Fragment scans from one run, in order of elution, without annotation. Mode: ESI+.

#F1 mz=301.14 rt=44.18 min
301.1394 100
245.0758 2
240.2316 6
227.8898 1
110.0669 1
108.9310 1
103.9902 1

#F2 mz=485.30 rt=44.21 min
479.6911 39
429.2506 64
267.0759 33
262.1009 36
245.7657 38
209.9725 33
196.2446 37
191.8092 31
185.9217 35
149.0588 100
139.9853 39
135.0809 46
109.1009 37
97.1012 37
94.1278 29
90.0064 28

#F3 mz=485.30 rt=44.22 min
468.4548 100
467.4203 50
450.4512 8
448.6951 3
439.3829 8
429.3193 20
415.3462 4
411.2905 7
396.9733 8
373.4142 6
366.0641 4
359.3335 4
341.2661 6
340.3918 6
337.3004 5
329.2320 3
315.2625 3
247.1826 5
229.2018 4
217.0497 3
191.1808 7
149.0839 3

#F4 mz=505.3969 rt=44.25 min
488.4504 6
487.5497 100
477.7790 5
471.5702 7
469.5478 38
468.0375 5
449.5009 11
447.4744 24
445.9228 9
441.2357 8
435.4815 4
417.5087 3
404.3631 5
403.3706 3
370.3191 5
343.0363 5
341.4011 5
279.3031 6
277.2802 6
239.1826 7
219.2609 10
205.2640 4
193.1363 5
179.1939 14
153.0688 7

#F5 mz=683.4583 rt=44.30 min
666.3931 41
665.4600 65
651.6710 6
647.6559 12
641.5622 6
627.4301 13
625.5318 20
624.5704 93
623.5995 18
620.6255 8
609.4133 11
607.8236 15
598.5181 6
591.3865 8
571.7834 14
539.3958 7
521.4929 7
500.5728 24
465.3556 10
429.1841 9
398.3112 6
393.4246 10
371.2334 7
370.4015 45
314.3912 12
311.2162 9
284.1886 6
184.1449 100

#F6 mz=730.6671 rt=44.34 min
186.0770 6
185.0761 15
184.0724 100

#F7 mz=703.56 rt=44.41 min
685.6071 16
186.0984 11
185.0305 30
184.0852 100

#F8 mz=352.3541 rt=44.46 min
352.3561 100
335.3290 1
297.1479 1
123.1158 1
111.1161 1
109.1007 1
97.1005 1
95.0849 1

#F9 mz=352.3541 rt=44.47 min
336.3898 14
335.3322 100
311.3792 11
309.3078 4
307.2825 7
298.3354 4
297.3340 11
295.2467 8
293.3389 6
283.2608 5
279.2267 4
269.3360 6
267.3039 12
254.8110 4
247.2347 6
239.1976 3
237.2733 4
235.2248 4
219.2792 4
211.1891 3
193.1445 8
185.1170 3
167.2030 4
151.1247 6
139.1818 5
125.0776 3
111.1467 10

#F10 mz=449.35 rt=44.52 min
431.4208 38
413.3888 3
391.4766 7
309.2001 41
308.1726 27
307.2176 10
291.1378 84
290.2200 76
289.1909 29
288.0831 5
151.0958 4
149.0948 4
143.1771 20
142.1629 71
141.1516 100
137.1799 4
123.0836 5
99.0883 29
85.0967 39

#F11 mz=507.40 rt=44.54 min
490.4108 12
489.4329 100
471.5608 10
451.4133 7
449.5320 5
448.3977 9
329.3768 6
328.3738 4
225.1534 3
151.1578 3

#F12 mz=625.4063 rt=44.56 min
608.3637 3
607.4280 100
569.3820 12
533.3716 44
517.3817 34
515.3705 29
503.4121 8
411.3383 8
341.1591 8
339.2941 7
251.0741 11
201.1184 5

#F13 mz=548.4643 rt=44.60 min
531.5131 31
530.5079 59
513.4858 13
512.7296 5
502.6137 7
493.8698 4
493.2668 100
490.4908 4
488.4846 4
485.4536 3
437.2887 3
210.2090 5

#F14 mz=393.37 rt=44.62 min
393.3708 99
375.3600 70
357.3498 19
291.2671 18
263.2360 18
249.2203 23
225.1837 18
221.1891 22
207.1736 27
197.1529 19
193.1577 18
189.1629 17
183.1373 91
179.1787 37
179.1422 25
165.1633 36
165.1268 34
151.1475 54
141.0905 24
137.1320 100
137.0954 17
125.1320 17
123.1163 85
113.0590 29
111.1163 53
109.1006 88
97.1005 36
95.0849 63

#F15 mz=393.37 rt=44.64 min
376.2949 18
375.3802 100
357.3975 11
347.3871 8
323.3311 10
309.2856 18
305.3084 3
295.2917 12
291.3404 6
281.2629 15
277.2459 4
263.2544 5
253.2939 8
249.2806 9
239.2198 11
235.2683 5
225.2161 7
221.2032 4
211.2132 5
207.2089 6
197.1446 6
193.2458 6
183.2308 6
165.1671 7
151.1487 7
123.1153 7
111.1166 3
109.1216 4

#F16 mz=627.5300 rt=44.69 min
627.5392 8
610.3756 6
609.3948 19
571.3322 4
535.4163 5
519.3716 3
517.3776 3
342.1017 5
341.2643 100
339.3112 8
314.3209 41
269.1754 6

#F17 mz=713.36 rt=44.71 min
696.2515 100
694.9825 7
678.2477 3
654.4780 25
653.6181 4
650.4406 5
185.1097 7
184.0773 57

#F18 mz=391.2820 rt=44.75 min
373.2549 14
279.0986 91
261.0532 16
166.9931 22
148.9810 100
113.0873 30
71.0688 13

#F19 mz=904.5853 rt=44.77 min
887.8115 100
886.8870 56
884.7452 17
877.7753 17
858.8245 15
846.8430 28
841.7173 24
819.7791 15
818.8676 28
817.6550 72
777.0179 21
774.1078 22
723.6971 19
719.4711 20
717.8390 16
704.7084 14
700.6021 29
644.8710 17
625.3632 17
611.7220 18
607.6156 21
521.4722 22
471.3852 21
468.4924 17
457.4098 20
381.1604 16
286.9961 31
269.1489 15

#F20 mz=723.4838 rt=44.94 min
664.4644 30
540.4726 100
500.4814 3
184.0726 26
146.9812 13

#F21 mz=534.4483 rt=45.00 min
519.5689 3
517.5489 30
516.4934 100
506.4867 6
504.3667 4
499.3460 4
498.4582 15
489.5848 8
487.3982 3
479.2675 7
478.2636 9
476.3839 4
475.4431 3
474.3004 4
458.9095 4
447.3087 16
445.8542 4
423.2829 3
377.3940 3
348.9407 4
307.2407 3
250.2626 3
239.0041 3
227.2140 7
171.2151 5

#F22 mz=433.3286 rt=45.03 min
416.2398 3
415.3187 20
307.1797 20
293.1406 23
289.1164 94
288.1397 8
275.0772 100
149.0150 25
141.0869 74
127.0884 65
85.0898 38

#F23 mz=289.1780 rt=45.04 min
289.1776 100
229.1409 35
228.2076 33
225.2750 32
148.0186 36
125.9621 31
106.0858 94
105.1017 29

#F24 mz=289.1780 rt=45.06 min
273.1029 13
272.1941 37
271.2411 100
259.1852 7
255.2482 5
254.2179 8
247.1013 6
243.0469 5
231.1990 34
229.2278 11
228.2439 14
225.0032 5
220.8477 5
219.2278 9
203.0610 7
195.0893 4
194.0945 11
193.1934 9
187.0476 5
185.1536 7
177.0792 16
165.1432 7
151.1990 4
149.1464 19
137.0788 6
135.1368 28
123.0770 8
107.1279 29

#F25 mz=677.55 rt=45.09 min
186.0769 12
185.0761 29
184.0726 100

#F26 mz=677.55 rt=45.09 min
659.6025 13
621.4724 3
186.0574 12
185.0603 29
184.0498 100

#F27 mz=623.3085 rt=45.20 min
606.7422 6
606.0964 100
604.7331 8
567.3766 44
563.5211 4
511.1852 3
321.9969 27
309.2163 11
267.2645 39
249.2225 4
228.2295 4
227.2482 9

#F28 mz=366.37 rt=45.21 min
366.3715 100
349.3448 25
331.3344 17
296.2939 2
282.2779 3
268.2627 3
254.2467 2
240.2312 3
226.2158 2
212.1999 3
198.1842 3
184.1689 2
170.1530 3
163.1473 3
156.1377 3
149.1317 4
142.1220 3
135.1161 4
128.1064 4
125.1319 2
123.1163 3
121.1005 3
114.0907 4
111.1162 5
109.1005 4
100.0750 3
97.1005 6
95.0848 4

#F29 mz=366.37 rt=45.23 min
349.3949 100
348.3966 6
331.3729 39
310.3552 7
296.2935 7
282.3277 7
268.2810 7
254.2864 7
240.1928 6
226.2785 5
212.2093 4
198.2097 4

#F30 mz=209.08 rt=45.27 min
191.0653 100
167.0096 52
163.1584 4
153.1870 5
149.0386 85
139.1587 10

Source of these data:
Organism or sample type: Homo sapiens
Instrument: LTQ Orbitrap Velos
Preparation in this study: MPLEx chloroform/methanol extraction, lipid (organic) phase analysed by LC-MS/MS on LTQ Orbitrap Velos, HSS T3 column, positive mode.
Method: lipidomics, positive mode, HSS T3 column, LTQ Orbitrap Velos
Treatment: mock infection
Extract: MPLEx chloroform phase (lipids)
Material: primary human microvascular endothelial cells
Time: 0 h
Data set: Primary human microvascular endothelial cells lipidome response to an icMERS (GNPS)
